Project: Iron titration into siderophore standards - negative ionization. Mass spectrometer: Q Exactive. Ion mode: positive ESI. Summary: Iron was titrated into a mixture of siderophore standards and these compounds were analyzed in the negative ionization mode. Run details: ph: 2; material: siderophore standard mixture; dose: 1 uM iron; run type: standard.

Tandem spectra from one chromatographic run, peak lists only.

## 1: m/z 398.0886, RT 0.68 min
strong (>30%): 398.0885
medium (5-30%): 199.0166 283.0249 301.0362 313.0370
weak (<5%): 77.8861 77.8914 77.8960 112.0762 157.9900 166.9901 182.0136 185.0006 197.0008 216.0201 224.9967 241.0148 269.0435 291.0307 309.0409 327.0526 338.0662

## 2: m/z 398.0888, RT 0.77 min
strong (>30%): 398.0882
medium (5-30%): 199.0163 283.0251 301.0365
weak (<5%): 77.8957 77.8993 117.9588 156.9821 157.9901 166.9904 182.0140 201.0320 210.0094 216.0198 224.0112 224.9957 241.0140 265.0138 309.0399 313.0345 333.0239 338.0677

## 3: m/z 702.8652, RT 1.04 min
strong (>30%): 90.9772 158.9641 226.9515
medium (5-30%): 362.9261 430.9132
weak (<5%): 294.9390

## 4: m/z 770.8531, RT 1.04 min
strong (>30%): 90.9771 158.9642 226.9515
medium (5-30%): 362.9259 430.9147

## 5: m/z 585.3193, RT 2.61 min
strong (>30%): 585.3189
medium (5-30%): 368.1757 385.2022 439.2136 467.2082
weak (<5%): 84.0814 241.1138 257.1085 285.1041 303.1140 367.1944 386.1840 425.1972 443.2104 449.1989 468.2760 485.2192 532.2667 549.2994 550.2823 567.3054 568.2928

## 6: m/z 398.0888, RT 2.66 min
strong (>30%): 398.0883
medium (5-30%): 77.9107 77.9148 199.0165 216.0189 301.0351 309.0416 313.0351
weak (<5%): 77.8918 77.8996 77.9062 131.9748 134.1740 157.9893 166.9899 181.0056 183.7763 185.0002 241.0141 258.0151 283.0255 311.6859

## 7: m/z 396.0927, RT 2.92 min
strong (>30%): 396.0930
medium (5-30%): 179.0106 197.0219 223.0011 299.0407
weak (<5%): 84.0812 155.9951 164.9943 311.0418 325.0583 331.0299

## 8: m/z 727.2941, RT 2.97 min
strong (>30%): 383.1237
medium (5-30%): 226.0503 263.0804 281.0921 298.0700 299.1027 311.6901 311.7189 323.1039 341.1119 401.1328 727.2912
weak (<5%): 98.9762 181.0297 236.0705 244.0609 264.0648 280.0599 282.0760 311.6599 322.9832 670.9481

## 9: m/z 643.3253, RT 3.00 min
strong (>30%): 543.3085 643.3243
medium (5-30%): 443.2072 508.2714 525.2132 525.2974
weak (<5%): 77.9255 77.9291 84.0812 200.0865 242.1050 311.6815 311.7121 311.7755 352.8246 408.1698 425.1992 426.1823 490.2612 507.2881 625.3152 626.2966

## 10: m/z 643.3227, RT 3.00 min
strong (>30%): 543.3072 643.3243
medium (5-30%): 508.2724 525.2995
weak (<5%): 84.0814 90.0063 212.8113 248.7190 361.1190 425.1963 426.1836 443.2093 490.2611 497.2150 525.2214 592.2634 609.9850 625.3153 626.2909

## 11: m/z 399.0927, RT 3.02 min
strong (>30%): 399.0910
medium (5-30%): 112.0760 131.9746 157.9904 183.0219 184.0058 199.0166 200.0193 201.0321 226.0275 262.0276 266.0218 272.0331 280.0370 284.0315 301.0360 302.0377 303.0540 321.0643 339.0746
weak (<5%): 185.0004 294.0521

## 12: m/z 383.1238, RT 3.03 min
strong (>30%): 98.9760 281.0920 323.1002 341.1137 342.1172 383.1236
medium (5-30%): 116.9864 154.0173 169.0280 172.0466 181.0289 199.0394 226.0492 236.0706 238.0494 278.0815 282.0726 298.0713 299.1043 300.1058 351.1863 359.1218

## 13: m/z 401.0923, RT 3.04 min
strong (>30%): 383.1241 401.0947
medium (5-30%): 77.9208 98.9760 140.9960 143.0114 171.0063 181.0279 198.0171 199.0387 224.0331 225.0174 226.0506 236.0710 281.0915 282.0798 299.1031 311.6940 323.1023 341.0764 341.1147 373.1027

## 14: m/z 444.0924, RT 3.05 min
strong (>30%): 398.0881
medium (5-30%): 199.0165 283.0250 301.0357 403.0924
weak (<5%): 157.9901 182.0141 241.0148 313.0359

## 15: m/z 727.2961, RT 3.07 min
strong (>30%): 383.1241
medium (5-30%): 181.0289 226.0505 280.0610 281.0923 299.1021 323.1031 341.1140 383.1742 401.1341 727.2936
weak (<5%): 98.9757 199.0400 236.0713 263.0802 298.0707

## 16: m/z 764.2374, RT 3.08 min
strong (>30%): 764.2395
medium (5-30%): 78.0162 264.0951 306.0138 320.0365 332.0312 334.0468 366.1497 367.1572 403.0648 421.0784

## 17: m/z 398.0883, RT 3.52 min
strong (>30%): 398.0885
medium (5-30%): 199.0164 241.0142 265.0798 266.0834 283.0257 301.0351 311.7475 311.7791
weak (<5%): 77.9420 77.9458 112.0763 166.9900 185.0007 198.0075 201.0319 210.0088 216.0191 224.9969 269.0426 311.8089 313.0364

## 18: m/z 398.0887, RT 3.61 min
strong (>30%): 398.0882
medium (5-30%): 166.9910 199.0165 216.0191 265.0787 266.0828 283.0251 301.0351 311.7626 311.7998
weak (<5%): 77.9369 77.9422 77.9465 77.9503 157.9894 184.0067 185.0007 255.0322 266.0578 311.7119 313.0345 333.0259

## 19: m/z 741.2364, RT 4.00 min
strong (>30%): 569.1530 741.2376
medium (5-30%): 112.0760 199.0169 201.0322 238.0263 240.0435 370.0928 397.0669 398.0883 455.1097 512.1309 541.1583 586.1789 713.2437
weak (<5%): 183.0216 224.0120 226.0262 256.0378 268.0388 278.0595 427.1146

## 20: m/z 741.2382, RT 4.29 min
strong (>30%): 741.2378
medium (5-30%): 100.0403 112.0763 168.1030 199.0179 201.0326 238.0275 268.0388 370.0941 397.0700 398.0877 427.1167 455.1092 512.1334 541.1578 569.1537 713.2436 723.2245
weak (<5%): 369.0797 380.0694 407.0298 568.1630

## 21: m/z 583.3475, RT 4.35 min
strong (>30%): 583.3431
medium (5-30%): 183.1109 283.1261 383.2274 483.2435
weak (<5%): 84.0814 91.9474 106.0632 116.0161 123.0053 123.0897 223.1070 266.2423 323.2057 410.9587 423.2210

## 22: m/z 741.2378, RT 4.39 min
strong (>30%): 741.2389
medium (5-30%): 82.9517 110.9542 120.9324 144.1403 168.1023 199.0155 201.0317 211.2657 370.0921 397.0692 398.0877 455.1089 491.2902 541.1544 541.8474 551.9210 569.1516 713.2370

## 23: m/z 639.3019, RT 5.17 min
strong (>30%): 239.0700 257.0798 639.3048
medium (5-30%): 133.1382 211.0755 224.1333 267.1014 295.0966 311.8757 311.9053 311.9337 338.7566 373.7207 375.2890 410.8072

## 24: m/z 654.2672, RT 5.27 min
strong (>30%): 654.2659
medium (5-30%): 77.9667 77.9714 77.9753 257.0595 295.0748 311.8617 311.8981 503.9085 637.2325
weak (<5%): 77.1039 78.9771 86.0970 152.0122 239.0494

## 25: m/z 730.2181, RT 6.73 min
strong (>30%): 730.2194
medium (5-30%): 77.9575 77.9629 77.9682 121.9825 141.1025 311.8285 311.8677 311.9003 436.1016 437.0798 511.1636 594.2141 677.5629 726.5151
weak (<5%): 124.0141 141.9165 167.0293 534.7212

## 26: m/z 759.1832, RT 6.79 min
strong (>30%): 405.1217 623.1671 759.1848
medium (5-30%): 77.9740 77.9778 79.9052 137.0237 311.8766 311.9065 311.9359 347.0550 348.0639 361.0953 365.0703 404.1147 540.1288 649.1573
weak (<5%): 125.8768 194.0811 218.0317 267.0755 360.0646

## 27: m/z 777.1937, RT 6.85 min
strong (>30%): 540.1291 597.1522
medium (5-30%): 347.0554 348.0641 378.0986 379.1064 404.1147 405.1271 461.1360 462.1413 488.1208 522.1192 623.1680 641.1810 733.1678 777.1944
weak (<5%): 85.9773 112.8832 138.1166 431.1027 467.7827 490.1371

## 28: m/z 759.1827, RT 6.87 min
strong (>30%): 348.0642 405.1223 623.1674 759.1833
medium (5-30%): 137.0234 194.0811 347.0557 361.0970 365.0674 404.1140 540.1299
weak (<5%): 141.1022 291.0071 308.0081 321.0765 374.0815 403.1051 431.0974 471.1330 488.1552 522.1211 568.1274

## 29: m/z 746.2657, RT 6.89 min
strong (>30%): 373.1835 430.2063 474.2325 610.2478 746.2648
medium (5-30%): 77.9734 237.1681 311.8600 311.8903 311.9196 329.1597 386.1825 566.2203
weak (<5%): 164.1058 256.1659 274.3285 304.3607

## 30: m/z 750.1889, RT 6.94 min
strong (>30%): 513.1266 750.1881
medium (5-30%): 531.1343
weak (<5%): 120.9720

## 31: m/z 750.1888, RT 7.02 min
strong (>30%): 513.1251 750.1885
medium (5-30%): 495.1140 531.1354
weak (<5%): 141.1025 395.1208 455.0836 456.0678 458.0836 487.1100 496.1003 514.1111 541.1213 549.1487 578.1525 596.1647 667.1542

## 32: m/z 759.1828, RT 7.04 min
strong (>30%): 405.1215 623.1682 759.1840
medium (5-30%): 137.0237 194.0819 258.9490 322.0867 347.0568 348.0642 361.0948 365.0670 404.1149 540.1312 704.5768
weak (<5%): 111.9232 288.2688 326.9939 349.3235 558.0065 562.6249

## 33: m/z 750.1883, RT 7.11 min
strong (>30%): 513.1253 750.1887
medium (5-30%): 311.8897 311.9216 487.1115 531.1326
weak (<5%): 77.9739 77.9779 136.8671 194.0872 311.8543 431.0694 456.0714 469.1388 495.1158 513.2001

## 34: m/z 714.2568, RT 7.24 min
strong (>30%): 578.2418 714.2585
medium (5-30%): 77.9707 137.0234 141.1027 285.1052 311.8637 311.8947 342.1645 477.1943 495.2054 521.1849
weak (<5%): 77.9667 192.0664 438.1499 478.1795 523.0710

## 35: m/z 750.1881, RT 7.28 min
strong (>30%): 513.1268 750.1887
medium (5-30%): 77.9587 77.9630 77.9682 160.1008 311.7981 311.8277 311.8644 311.9002 373.4200 531.1384
weak (<5%): 223.2454

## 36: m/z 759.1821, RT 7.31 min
strong (>30%): 405.1220 623.1683 759.1841
medium (5-30%): 137.0237 194.0824 347.0605 348.0642 361.0970 365.0670 404.1152 471.1334 540.1324
weak (<5%): 91.9529 308.0119 321.0794 374.0818 427.8095 431.0985 455.1057 487.1553 522.1275 544.5558

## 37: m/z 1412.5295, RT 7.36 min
strong (>30%): 137.0236 141.1023 194.0813 277.1180 706.2744 707.2743
medium (5-30%): 76.0225 91.9463 158.1300 192.0657 220.8011 233.0923 278.1216 336.6946 385.1541 526.2270 527.2326 533.9182 570.2566 1052.3683

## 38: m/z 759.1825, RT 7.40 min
strong (>30%): 405.1223 623.1672 759.1829
medium (5-30%): 194.0810 347.0562 348.0642 361.0977 365.0673 404.1140 540.1307 568.1275
weak (<5%): 137.0234 141.1028 204.0801 308.0096 321.0780 387.0787 431.1029 432.1072 471.1349 488.1519 522.1183

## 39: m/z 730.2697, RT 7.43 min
strong (>30%): 594.2435 730.2742
medium (5-30%): 195.0624 196.0668 281.0997 282.1021 299.1104 367.1361 368.1410 400.2043 454.1776 540.2106 549.2176 550.2148 592.2365 593.2388
weak (<5%): 213.0736 330.7302 375.0904 453.1765 621.8881 626.2413

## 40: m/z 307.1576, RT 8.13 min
strong (>30%): 214.9857 229.0014 257.0328 307.1572
medium (5-30%): 197.0112 198.9912 203.0279 213.0061 219.9882 225.0435 230.9805 232.9966 239.0585 241.0382 247.0130 248.9915 255.0538 261.0155 267.0888 283.0854
weak (<5%): 77.9723 252.0177
